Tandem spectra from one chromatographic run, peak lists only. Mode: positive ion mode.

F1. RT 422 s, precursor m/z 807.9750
Mass	184.073	185.076	761.586	786.596	787.600	788.604
RelativeIntensity	4404	367	101	9155	10000	1383

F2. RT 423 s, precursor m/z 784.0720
Mass	125.001	184.074	185.075	600.520	761.592	762.593	763.578	765.624	781.116	781.154	781.564
RelativeIntensity	184	10000	198	113	275	330	325	242	143	259	151

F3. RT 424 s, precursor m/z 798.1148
Mass	146.982	184.073	185.076	502.329	503.337	506.358	603.531	604.526	625.513	626.515	626.538	627.533	628.525	749.506	750.507	786.596	787.599	788.606	789.602	790.603	792.583	792.645
RelativeIntensity	135	5671	804	344	171	313	499	397	1019	584	132	175	112	1661	1280	10000	9483	604	192	352	244	112

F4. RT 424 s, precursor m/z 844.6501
Mass	184.073	786.596	844.648
RelativeIntensity	1077	10000	1484

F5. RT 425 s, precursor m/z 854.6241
Mass	184.073	786.608	796.614	809.604	851.859	854.621
RelativeIntensity	1223	125	1166	53	77	10000

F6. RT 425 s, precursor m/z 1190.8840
Mass	184.074	749.501	750.521	760.576	772.606	774.583	774.610	775.591	785.582	786.596	787.602	788.605	789.617	808.579	809.582	809.654	810.594	811.607	812.592	834.570	1048.732	1190.880
RelativeIntensity	1037	687	197	305	243	303	326	248	180	10000	3455	273	139	8599	4312	155	1667	280	165	155	187	5815

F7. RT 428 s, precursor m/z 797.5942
Mass	184.073	185.076	625.514	656.557	749.507	786.594	787.598	788.606	789.605	790.609
RelativeIntensity	10000	934	540	243	792	5915	493	686	541	254

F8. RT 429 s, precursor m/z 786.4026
Mass	86.098	125.000	184.073	184.849	184.962	185.168	502.327	506.359	524.368	603.531	784.072
RelativeIntensity	408	828	10000	201	651	246	295	198	739	314	2314

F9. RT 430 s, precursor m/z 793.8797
Mass	184.073	185.075	610.550	651.540	652.538	734.521	734.550	735.573	758.565	759.546	759.596	760.585	782.583	782.627	783.549	783.586	783.635	784.582	786.596	787.568	787.599	788.602
RelativeIntensity	10000	1058	1175	489	6045	1996	1119	1161	593	453	619	2749	2052	812	435	2136	553	4676	8768	445	2729	571

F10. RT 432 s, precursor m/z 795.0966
Mass	184.073	760.582	786.597	787.598
RelativeIntensity	1637	145	10000	155

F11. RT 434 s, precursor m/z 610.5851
Mass	59.063	264.269	283.261	311.260	312.264	313.265	337.275	338.278	339.280	355.074	534.523	552.524	573.489	575.492	593.503	610.586
RelativeIntensity	2113	170	140	125	218	211	115	148	213	89	367	95	88	1113	178	10000

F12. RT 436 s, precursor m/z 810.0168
Mass	125.000	146.982	184.073	185.077	186.080	604.537	626.518	750.513	786.601	787.602	788.605	789.606	791.637
RelativeIntensity	215	153	10000	345	144	266	1075	1240	1243	3013	2649	1308	239

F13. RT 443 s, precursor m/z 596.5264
Mass	137.137	233.228	243.234	297.236	299.256	311.255	317.280	325.270	337.271	339.286	561.485	579.500	579.517	596.532
RelativeIntensity	123	181	164	227	3203	934	187	1527	3000	934	10000	348	380	2499

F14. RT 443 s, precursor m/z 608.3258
Mass	225.053	243.209	261.222	273.213	274.216	279.115	280.118	281.120	282.124	311.259	313.272	335.174	335.258	336.178	337.183	337.271	338.188	339.290	495.189	573.485	591.495	608.323
RelativeIntensity	174	171	224	171	157	243	418	460	202	750	977	207	643	336	363	653	206	247	153	5425	1006	10000

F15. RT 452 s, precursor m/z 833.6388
Mass	184.073	650.580	774.576	775.617	788.609	833.646
RelativeIntensity	197	1017	1847	271	358	10000

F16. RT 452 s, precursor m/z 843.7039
Mass	184.074	785.649	843.698
RelativeIntensity	1783	10000	1199

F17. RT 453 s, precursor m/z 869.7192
Mass	184.074	810.590	811.664	869.713
RelativeIntensity	1240	171	10000	1207

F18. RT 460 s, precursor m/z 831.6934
Mass	184.072	185.077	772.611	773.643	831.689
RelativeIntensity	2637	55	100	5347	10000

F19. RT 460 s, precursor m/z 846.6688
Mass	184.072	788.612	846.657
RelativeIntensity	1021	10000	2388

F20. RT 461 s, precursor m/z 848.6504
Mass	184.072	789.611	790.616	848.647
RelativeIntensity	1356	331	1963	10000

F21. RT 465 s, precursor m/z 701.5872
Mass	59.063	184.069	439.202	495.270
RelativeIntensity	10000	1699	656	9752

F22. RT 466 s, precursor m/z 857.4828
Mass	116.968	184.072	185.078	195.035	762.504	798.635	799.656	826.141	857.473
RelativeIntensity	283	1410	90	4785	90	273	8008	94	10000

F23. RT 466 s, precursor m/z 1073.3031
Mass	221.084	267.001	281.050	297.082	341.009	355.062	355.075	356.073	371.103	372.100	429.085	430.069	430.092	445.116	446.111	446.119	503.107	685.418	879.463	1038.222	1038.274	1073.300
RelativeIntensity	111	179	208	129	184	220	356	783	1188	451	1066	201	206	970	157	168	703	352	560	336	529	10000

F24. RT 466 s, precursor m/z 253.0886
Mass	59.064	88.936	114.952	116.968	134.978	152.989	194.981	195.037
RelativeIntensity	3650	213	314	6021	657	325	112	10000

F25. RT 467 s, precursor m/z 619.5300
Mass	161.134	262.251	337.259	337.279	339.286	509.477	527.460	527.481	535.452	545.495	600.567	601.514	601.571	619.521
RelativeIntensity	154	66	223	298	1072	366	93	326	188	379	199	3635	944	10000

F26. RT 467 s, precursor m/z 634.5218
Mass	59.061	259.135	287.227	291.154	313.278	315.194	337.270	339.297	529.413	599.499	617.511
RelativeIntensity	465	5845	1025	1033	4744	4028	4722	2229	2089	10000	9023

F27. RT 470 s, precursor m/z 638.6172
Mass	266.258	283.263	311.293	337.273	338.276	339.284	340.293	341.295	509.181	601.510	602.521	603.522	620.594	621.306	621.538
RelativeIntensity	111	284	285	529	1261	1475	1343	883	119	212	513	10000	161	294	1226

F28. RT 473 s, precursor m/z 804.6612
Mass	184.073	185.076	186.077	335.331	385.274	420.318	599.493	621.478	638.586	642.513	663.569	745.475	746.597	746.640	750.568	762.584	773.629	787.666	793.675	795.630	796.608	799.661
RelativeIntensity	7699	1036	497	429	3897	2015	383	860	1119	412	1811	1102	10000	765	999	1097	1267	2960	440	1212	441	1934

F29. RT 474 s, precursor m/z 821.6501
Mass	184.074	638.580	762.571	763.595	819.027	821.641
RelativeIntensity	283	888	1779	1799	54	10000

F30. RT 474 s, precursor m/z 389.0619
Mass	116.968	134.978	152.989	195.036	329.003	371.055	389.066
RelativeIntensity	2800	388	214	10000	114	1931	720

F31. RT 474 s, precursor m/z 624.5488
Mass	59.063	263.235	265.250	295.102	311.269	325.270	327.285	327.301	337.272	339.288	587.630	589.515	599.468	607.523	624.552
RelativeIntensity	120	222	140	101	138	1670	806	424	671	2556	114	10000	115	525	3457

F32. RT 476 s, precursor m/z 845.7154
Mass	184.074	769.656	786.596	787.590	787.664	845.715
RelativeIntensity	1709	116	113	505	10000	1722

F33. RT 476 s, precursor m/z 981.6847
Mass	184.073	787.663	981.693
RelativeIntensity	1099	10000	2493

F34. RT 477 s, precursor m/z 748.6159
Mass	184.073	253.251	607.563	746.194	748.613
RelativeIntensity	1730	52	2301	108	10000

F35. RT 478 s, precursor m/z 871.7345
Mass	184.073	811.648	813.679	871.730
RelativeIntensity	1130	130	10000	1309

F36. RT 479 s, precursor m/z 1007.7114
Mass	184.072	795.682	813.678	1007.707
RelativeIntensity	1065	160	10000	1938

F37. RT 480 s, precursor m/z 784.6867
Mass	184.073	236.238	264.268	282.281	586.593	588.598	601.517	604.599	622.608	725.494	766.649
RelativeIntensity	6026	423	1535	281	1140	231	262	3866	461	265	10000

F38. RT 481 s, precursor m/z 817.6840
Mass	184.073	185.077	186.078	187.082	619.619	637.634	655.637	758.539	758.575	759.571	759.647	799.633	799.670	809.678	817.673
RelativeIntensity	1741	323	194	127	63	78	191	52	78	2600	100	56	317	66	10000

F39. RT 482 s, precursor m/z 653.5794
Mass	59.063	313.275	338.283	339.294	577.519	635.630	653.576
RelativeIntensity	2351	123	64	192	63	109	10000

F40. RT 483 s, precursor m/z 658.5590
Mass	89.058	239.236	267.264	267.277	285.249	313.270	313.284	385.292	385.308	413.328	551.497	593.345	593.378	622.590	623.466	623.518	641.461	658.561
RelativeIntensity	121	988	151	464	648	930	226	279	279	173	2168	311	519	425	319	10000	432	5356

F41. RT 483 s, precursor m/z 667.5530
Mass	59.063	195.041	253.089	473.250	473.269	667.559
RelativeIntensity	6556	7333	3759	6850	9278	10000

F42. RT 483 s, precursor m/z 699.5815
Mass	59.065	104.077	425.319	426.310	426.335	439.351	551.494	551.517	552.503	601.508	617.488	617.511
RelativeIntensity	617	655	3643	553	3703	3029	1509	1131	10000	2362	2394	4788

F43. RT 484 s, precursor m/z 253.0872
Mass	59.064	88.938	114.952	116.968	134.979	152.991	195.036	253.090
RelativeIntensity	3516	163	347	5688	433	247	10000	1295

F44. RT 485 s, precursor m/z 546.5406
Mass	89.059	133.087	151.098	333.300	546.538
RelativeIntensity	585	81	5718	767	10000

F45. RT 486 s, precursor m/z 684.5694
Mass	147.068	207.034	221.085	239.237	267.003	281.051	311.253	324.984	339.289	341.018	355.070	359.034	385.293	400.990	411.317	429.087	445.112	475.005	577.516	649.538	667.164	684.573
RelativeIntensity	231	240	653	493	290	426	279	247	1676	2070	1702	572	799	315	404	3307	123	226	2147	10000	145	4971

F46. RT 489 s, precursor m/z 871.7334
Mass	184.073	677.565	811.646	813.677	871.726
RelativeIntensity	1301	115	377	10000	1429

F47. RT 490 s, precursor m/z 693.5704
Mass	59.065	295.200	594.564	596.255	629.603	630.614	633.470	693.577
RelativeIntensity	1425	347	657	329	338	847	565	10000

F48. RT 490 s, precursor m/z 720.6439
Mass	59.063	83.088	100.113	184.074	253.257	262.255	263.263	321.212	322.214	339.212	579.531	600.481	602.587	603.570	603.594	621.590	621.609	660.477	702.389	720.643
RelativeIntensity	609	281	2698	903	126	308	154	227	291	88	6300	155	117	136	739	326	79	733	168	10000

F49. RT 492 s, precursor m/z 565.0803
Mass	116.964	192.898	195.037	311.002	329.006	353.045	371.054	565.087
RelativeIntensity	244	157	2126	552	1622	417	10000	714

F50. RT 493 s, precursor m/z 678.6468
Mass	59.064	81.069	121.101	130.121	263.237	337.274	379.284	381.297	383.318	407.306	407.322	463.388	545.455	573.495	601.519	601.538	602.556	602.583	643.512	643.539	661.538	678.645
RelativeIntensity	943	277	254	292	582	377	7837	5798	904	702	621	442	1437	965	2766	503	504	252	260	520	1912	10000

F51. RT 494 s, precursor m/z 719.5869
Mass	59.065	184.077	321.219	602.576	659.479	719.582
RelativeIntensity	1339	862	285	1365	2798	10000

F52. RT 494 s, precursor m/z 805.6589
Mass	59.065	184.073	185.077	186.077	187.078	195.039	626.594	643.515	643.544	746.487	747.596	750.569	787.640	787.661	801.672	801.698
RelativeIntensity	2059	10000	7658	3516	1234	1008	2257	2288	915	1972	1480	2223	1012	4555	4997	511

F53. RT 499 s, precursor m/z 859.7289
Mass	184.073	195.034	385.278	386.274	474.364	475.371	718.615	801.679	809.622	823.667	824.609	841.624
RelativeIntensity	1678	183	234	125	121	191	240	10000	226	120	137	104

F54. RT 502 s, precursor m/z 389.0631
Mass	116.968	134.980	152.991	195.036	329.010	371.054	389.065
RelativeIntensity	2482	360	162	10000	145	2158	721

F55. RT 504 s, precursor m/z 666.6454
Mass	59.064	263.252	264.270	284.298	311.294	337.274	339.281	367.272	369.297	369.329	393.294	395.312	561.499	630.624	631.563	631.626	648.621	649.293	649.320	649.568	666.636
RelativeIntensity	436	141	57	59	1321	213	64	195	123	547	104	52	138	255	1182	146	1187	89	89	289	10000

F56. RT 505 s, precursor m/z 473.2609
Mass	59.064	116.969	195.029	195.039	237.088	279.094	473.264
RelativeIntensity	1461	401	1005	2866	980	2795	10000

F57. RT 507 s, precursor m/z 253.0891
Mass	59.063	88.937	114.953	116.968	134.978	152.988	195.037	253.090
RelativeIntensity	3643	211	199	6050	453	321	10000	1013

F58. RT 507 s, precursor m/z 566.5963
Mass	59.065	195.034	282.279	330.004	371.046	371.066	372.059	476.317	566.594
RelativeIntensity	1675	629	168	545	385	771	2316	1310	10000

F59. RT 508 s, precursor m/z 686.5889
Mass	239.239	267.267	313.269	341.313	385.295	413.324	579.533	649.496	651.355	651.548	655.599	669.549	686.590
RelativeIntensity	315	970	1620	109	387	984	2825	151	113	10000	151	191	5566

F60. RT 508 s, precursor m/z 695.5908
Mass	59.063	59.972	580.539	653.325	654.307	654.335	677.556	695.586
RelativeIntensity	1637	62	1617	204	593	255	207	10000

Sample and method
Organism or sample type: Homo sapiens
Study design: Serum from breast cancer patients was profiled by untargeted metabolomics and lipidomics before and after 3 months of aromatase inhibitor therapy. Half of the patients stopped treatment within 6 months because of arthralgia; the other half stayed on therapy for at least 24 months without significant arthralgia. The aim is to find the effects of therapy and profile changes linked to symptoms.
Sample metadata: material: serum; treatment: aromatase inhibitor therapy; method: positive mode; clinical group: stopped therapy within 6 months due to arthralgia; time: 3 months
Project: Metabolomics Workbench ST000695 - GNPS - Pilot metabolomics study of aromatase inhibitor associated arthralgias
Tags: Metabolomics Workbench, ST000695, MS analysis
